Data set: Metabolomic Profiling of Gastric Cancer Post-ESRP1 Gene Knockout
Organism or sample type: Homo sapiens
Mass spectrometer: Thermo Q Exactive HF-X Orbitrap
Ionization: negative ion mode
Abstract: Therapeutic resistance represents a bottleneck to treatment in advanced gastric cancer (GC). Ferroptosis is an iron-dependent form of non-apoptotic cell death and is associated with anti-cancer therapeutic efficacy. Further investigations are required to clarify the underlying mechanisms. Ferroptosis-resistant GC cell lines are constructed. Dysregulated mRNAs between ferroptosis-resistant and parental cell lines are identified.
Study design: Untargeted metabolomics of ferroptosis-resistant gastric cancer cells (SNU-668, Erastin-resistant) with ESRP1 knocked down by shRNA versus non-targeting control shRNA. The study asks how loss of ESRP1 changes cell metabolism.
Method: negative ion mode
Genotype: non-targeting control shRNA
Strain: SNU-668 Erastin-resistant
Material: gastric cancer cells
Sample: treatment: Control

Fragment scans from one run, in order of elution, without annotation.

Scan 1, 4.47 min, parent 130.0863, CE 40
MZ=85.065|INT=102
MZ=102.988|INT=387
MZ=130.086|INT=999

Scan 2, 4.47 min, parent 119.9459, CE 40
MZ=61.987|INT=999
MZ=73.093|INT=74
MZ=76.964|INT=80
MZ=85.900|INT=70
MZ=92.959|INT=692

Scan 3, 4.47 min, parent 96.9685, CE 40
MZ=78.958|INT=999
MZ=79.956|INT=97

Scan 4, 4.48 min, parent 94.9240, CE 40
MZ=52.714|INT=48
MZ=78.958|INT=999
MZ=79.956|INT=140
MZ=88.503|INT=46
MZ=94.924|INT=553

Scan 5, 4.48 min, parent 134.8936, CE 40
MZ=64.998|INT=21
MZ=92.024|INT=138
MZ=99.925|INT=23
MZ=134.894|INT=999

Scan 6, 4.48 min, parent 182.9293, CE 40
MZ=61.987|INT=999
MZ=182.929|INT=461

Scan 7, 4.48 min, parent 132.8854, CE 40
MZ=80.063|INT=28
MZ=92.024|INT=92
MZ=132.886|INT=999

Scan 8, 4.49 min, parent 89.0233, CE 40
MZ=71.013|INT=32
MZ=87.008|INT=21
MZ=89.023|INT=999

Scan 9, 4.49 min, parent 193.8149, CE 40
MZ=61.987|INT=34
MZ=158.846|INT=104
MZ=160.841|INT=999
MZ=193.815|INT=41

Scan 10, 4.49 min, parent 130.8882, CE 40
MZ=80.075|INT=11
MZ=102.987|INT=57
MZ=130.888|INT=999

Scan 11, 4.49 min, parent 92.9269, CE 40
MZ=92.927|INT=999

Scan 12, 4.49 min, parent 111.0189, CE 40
MZ=80.149|INT=116
MZ=111.019|INT=999

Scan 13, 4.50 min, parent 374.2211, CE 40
MZ=70.024|INT=201
MZ=133.935|INT=224
MZ=214.972|INT=341
MZ=303.121|INT=371
MZ=374.223|INT=999

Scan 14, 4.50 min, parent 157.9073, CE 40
MZ=61.987|INT=421
MZ=70.998|INT=116
MZ=86.993|INT=184
MZ=102.988|INT=299
MZ=114.988|INT=189
MZ=115.919|INT=23
MZ=125.872|INT=70
MZ=130.983|INT=999
MZ=131.984|INT=73
MZ=157.907|INT=334

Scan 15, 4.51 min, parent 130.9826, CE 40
MZ=102.987|INT=999
MZ=103.987|INT=239
MZ=115.920|INT=546

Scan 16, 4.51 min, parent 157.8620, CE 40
MZ=61.987|INT=449
MZ=70.998|INT=106
MZ=86.993|INT=211
MZ=102.988|INT=330
MZ=114.988|INT=194
MZ=125.872|INT=66
MZ=127.869|INT=23
MZ=130.983|INT=999
MZ=131.984|INT=70
MZ=157.863|INT=111

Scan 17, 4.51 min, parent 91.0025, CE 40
MZ=90.932|INT=999

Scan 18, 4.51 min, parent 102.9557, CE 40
MZ=57.034|INT=992
MZ=92.959|INT=999

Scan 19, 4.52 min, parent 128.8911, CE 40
MZ=61.987|INT=15
MZ=102.988|INT=36
MZ=128.891|INT=999

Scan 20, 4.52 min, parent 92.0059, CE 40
MZ=54.545|INT=999
MZ=57.251|INT=882

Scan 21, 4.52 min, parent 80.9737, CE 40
MZ=72.790|INT=999

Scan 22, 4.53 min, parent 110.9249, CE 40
MZ=107.076|INT=74
MZ=110.925|INT=999

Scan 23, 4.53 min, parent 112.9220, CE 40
MZ=102.988|INT=204
MZ=112.922|INT=999

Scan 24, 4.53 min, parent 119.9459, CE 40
MZ=61.987|INT=999
MZ=76.963|INT=99
MZ=92.959|INT=560
MZ=94.029|INT=75

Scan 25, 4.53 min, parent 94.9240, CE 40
MZ=58.975|INT=61
MZ=78.958|INT=999
MZ=79.956|INT=118
MZ=94.924|INT=746

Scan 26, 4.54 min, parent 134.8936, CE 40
MZ=92.024|INT=115
MZ=99.924|INT=43
MZ=131.941|INT=17
MZ=134.893|INT=999

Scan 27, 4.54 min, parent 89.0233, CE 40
MZ=71.012|INT=25
MZ=87.007|INT=19
MZ=89.023|INT=999

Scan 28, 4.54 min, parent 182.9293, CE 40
MZ=61.987|INT=999
MZ=146.969|INT=24
MZ=182.929|INT=518

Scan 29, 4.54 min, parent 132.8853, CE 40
MZ=92.025|INT=95
MZ=99.925|INT=35
MZ=115.919|INT=56
MZ=132.886|INT=999

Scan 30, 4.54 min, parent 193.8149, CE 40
MZ=61.987|INT=35
MZ=158.846|INT=95
MZ=160.841|INT=999
MZ=193.815|INT=42
